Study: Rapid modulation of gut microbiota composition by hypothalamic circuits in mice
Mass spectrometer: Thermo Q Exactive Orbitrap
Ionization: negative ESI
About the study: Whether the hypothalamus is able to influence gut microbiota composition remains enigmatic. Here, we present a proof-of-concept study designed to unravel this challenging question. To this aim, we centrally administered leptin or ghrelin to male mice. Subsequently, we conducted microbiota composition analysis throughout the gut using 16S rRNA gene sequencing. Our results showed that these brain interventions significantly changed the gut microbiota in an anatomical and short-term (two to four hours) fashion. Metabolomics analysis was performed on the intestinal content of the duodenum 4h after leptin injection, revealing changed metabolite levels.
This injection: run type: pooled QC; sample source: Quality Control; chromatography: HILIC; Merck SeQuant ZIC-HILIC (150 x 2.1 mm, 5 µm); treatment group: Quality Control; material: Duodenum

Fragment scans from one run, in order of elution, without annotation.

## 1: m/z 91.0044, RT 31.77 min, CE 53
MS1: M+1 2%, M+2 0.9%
| peak_mz | Intensity % |
| :--- | :--- |
| 58.5395 | 100 |
| 71.8457 | 95 |
| 80.6441 | 96 |

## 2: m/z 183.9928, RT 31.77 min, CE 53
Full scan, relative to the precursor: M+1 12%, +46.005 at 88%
| peak_mz | Intensity % |
| :--- | :--- |
| 68.9958 | 100 |
| 69.9993 | 47 |
| 112.9873 | 11 |
| 113.0943 | 3 |
| 113.9906 | 21 |

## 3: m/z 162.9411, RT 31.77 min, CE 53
| peak_mz | Intensity % |
| :--- | :--- |
| 61.9884 | 100 |
| 75.9004 | 2 |
| 82.0421 | 3 |

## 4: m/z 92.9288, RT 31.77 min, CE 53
| peak_mz | Intensity % |
| :--- | :--- |
| 62.9546 | 27 |
| 65.0145 | 100 |
| 65.9986 | 57 |
| 92.9290 | 81 |

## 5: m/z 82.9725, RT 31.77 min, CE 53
| peak_mz | Intensity % |
| :--- | :--- |
| 61.4638 | 100 |

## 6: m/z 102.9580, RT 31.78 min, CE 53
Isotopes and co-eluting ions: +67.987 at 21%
| peak_mz | Intensity % |
| :--- | :--- |
| 59.0138 | 64 |
| 61.9883 | 100 |
| 69.3862 | 61 |
| 79.2370 | 73 |
| 83.5815 | 76 |
| 97.7464 | 63 |

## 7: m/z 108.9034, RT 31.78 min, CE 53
| peak_mz | Intensity % |
| :--- | :--- |
| 52.0245 | 100 |
| 66.5308 | 86 |
| 87.4334 | 99 |

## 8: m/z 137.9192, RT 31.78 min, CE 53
| peak_mz | Intensity % |
| :--- | :--- |
| 51.8700 | 12 |
| 56.7215 | 14 |
| 59.1057 | 14 |
| 61.9885 | 100 |
| 83.6296 | 16 |
| 91.9921 | 17 |
| 108.5086 | 15 |
| 124.6754 | 15 |

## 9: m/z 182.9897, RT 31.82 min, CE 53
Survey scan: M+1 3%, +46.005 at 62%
| peak_mz | Intensity % |
| :--- | :--- |
| 68.9959 | 100 |
| 112.9872 | 26 |

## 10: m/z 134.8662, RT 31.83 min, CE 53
| peak_mz | Intensity % |
| :--- | :--- |
| 65.0147 | 15 |
| 66.0098 | 10 |
| 73.0455 | 7 |
| 73.9847 | 7 |
| 91.9902 | 16 |
| 92.0264 | 43 |
| 99.9267 | 11 |
| 134.8671 | 100 |

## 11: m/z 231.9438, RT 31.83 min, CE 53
| peak_mz | Intensity % |
| :--- | :--- |
| 59.0665 | 5 |
| 61.9883 | 100 |
| 91.9897 | 9 |
| 91.9945 | 5 |
| 99.9268 | 14 |
| 146.9674 | 6 |

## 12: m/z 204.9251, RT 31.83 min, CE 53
| peak_mz | Intensity % |
| :--- | :--- |
| 59.9532 | 7 |
| 61.9884 | 100 |
| 91.9911 | 14 |
| 157.8896 | 7 |
| 158.0399 | 8 |

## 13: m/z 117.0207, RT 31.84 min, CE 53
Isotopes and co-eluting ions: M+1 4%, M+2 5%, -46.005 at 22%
| peak_mz | Intensity % |
| :--- | :--- |
| 83.6565 | 94 |
| 84.5707 | 83 |
| 86.5977 | 77 |
| 89.9790 | 100 |

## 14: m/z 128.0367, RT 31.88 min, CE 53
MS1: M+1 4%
| peak_mz | Intensity % |
| :--- | :--- |
| 60.1159 | 13 |
| 71.1870 | 11 |
| 73.7955 | 11 |
| 91.9930 | 18 |
| 92.1903 | 11 |
| 97.2609 | 14 |
| 113.1757 | 12 |
| 128.0369 | 100 |

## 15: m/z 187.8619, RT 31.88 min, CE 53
| peak_mz | Intensity % |
| :--- | :--- |
| 60.9529 | 9 |
| 61.9884 | 100 |
| 91.9907 | 14 |
| 120.1277 | 10 |
| 141.8695 | 56 |
| 159.8802 | 39 |
| 185.7897 | 11 |

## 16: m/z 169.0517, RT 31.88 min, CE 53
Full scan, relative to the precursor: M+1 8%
| peak_mz | Intensity % |
| :--- | :--- |
| 57.9176 | 48 |
| 83.0145 | 74 |
| 85.0300 | 62 |
| 107.0514 | 50 |
| 169.0525 | 100 |

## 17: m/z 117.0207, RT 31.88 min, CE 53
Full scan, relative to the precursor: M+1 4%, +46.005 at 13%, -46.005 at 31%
| peak_mz | Intensity % |
| :--- | :--- |
| 70.0548 | 13 |
| 73.0298 | 100 |
| 99.9269 | 58 |
| 117.0210 | 32 |

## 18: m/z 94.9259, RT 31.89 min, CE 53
| peak_mz | Intensity % |
| :--- | :--- |
| 56.6087 | 33 |
| 75.2244 | 36 |
| 94.9261 | 100 |

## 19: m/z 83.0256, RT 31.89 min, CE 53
| peak_mz | Intensity % |
| :--- | :--- |
| 51.6499 | 7 |
| 53.1589 | 8 |
| 61.5692 | 6 |
| 83.0257 | 100 |

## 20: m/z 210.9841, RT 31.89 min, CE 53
| peak_mz | Intensity % |
| :--- | :--- |
| 58.3848 | 62 |
| 61.8927 | 57 |
| 83.6026 | 74 |
| 90.2353 | 69 |
| 91.9927 | 100 |
| 103.8707 | 69 |
| 152.6837 | 73 |

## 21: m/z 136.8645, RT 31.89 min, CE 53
| peak_mz | Intensity % |
| :--- | :--- |
| 54.9812 | 21 |
| 65.9987 | 19 |
| 120.9978 | 19 |
| 136.8646 | 100 |

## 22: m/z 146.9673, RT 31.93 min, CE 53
| peak_mz | Intensity % |
| :--- | :--- |
| 61.9883 | 100 |

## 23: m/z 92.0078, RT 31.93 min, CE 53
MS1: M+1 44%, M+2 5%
| peak_mz | Intensity % |
| :--- | :--- |
| 54.5855 | 87 |
| 61.4297 | 80 |
| 70.9962 | 95 |
| 89.1039 | 100 |

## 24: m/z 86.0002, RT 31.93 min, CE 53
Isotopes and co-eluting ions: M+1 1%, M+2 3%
| peak_mz | Intensity % |
| :--- | :--- |
| 64.4757 | 4 |
| 86.0002 | 100 |

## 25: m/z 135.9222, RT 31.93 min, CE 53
| peak_mz | Intensity % |
| :--- | :--- |
| 61.9884 | 100 |
| 64.0637 | 6 |
| 80.0606 | 5 |

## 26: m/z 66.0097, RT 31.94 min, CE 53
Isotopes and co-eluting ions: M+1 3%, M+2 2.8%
| peak_mz | Intensity % |
| :--- | :--- |
| 50.5504 | 1 |
| 61.9926 | 1 |
| 62.8631 | 1 |
| 66.0099 | 100 |

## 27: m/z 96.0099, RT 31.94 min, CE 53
| peak_mz | Intensity % |
| :--- | :--- |
| 50.0036 | 57 |
| 58.0463 | 12 |
| 68.0143 | 100 |
| 89.8723 | 14 |
| 96.0103 | 19 |

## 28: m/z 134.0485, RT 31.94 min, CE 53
| peak_mz | Intensity % |
| :--- | :--- |
| 53.0798 | 27 |
| 85.9901 | 31 |
| 91.9896 | 49 |
| 107.0377 | 34 |
| 134.0489 | 100 |

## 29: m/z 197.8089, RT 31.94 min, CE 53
| peak_mz | Intensity % |
| :--- | :--- |
| 53.0068 | 34 |
| 53.0093 | 39 |
| 57.9784 | 41 |
| 61.9885 | 100 |
| 68.9961 | 54 |
| 160.8437 | 53 |
| 162.8410 | 89 |

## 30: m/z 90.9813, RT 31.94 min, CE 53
| peak_mz | Intensity % |
| :--- | :--- |
| 50.8793 | 88 |
| 59.6681 | 92 |
| 69.2852 | 100 |
| 88.8096 | 90 |
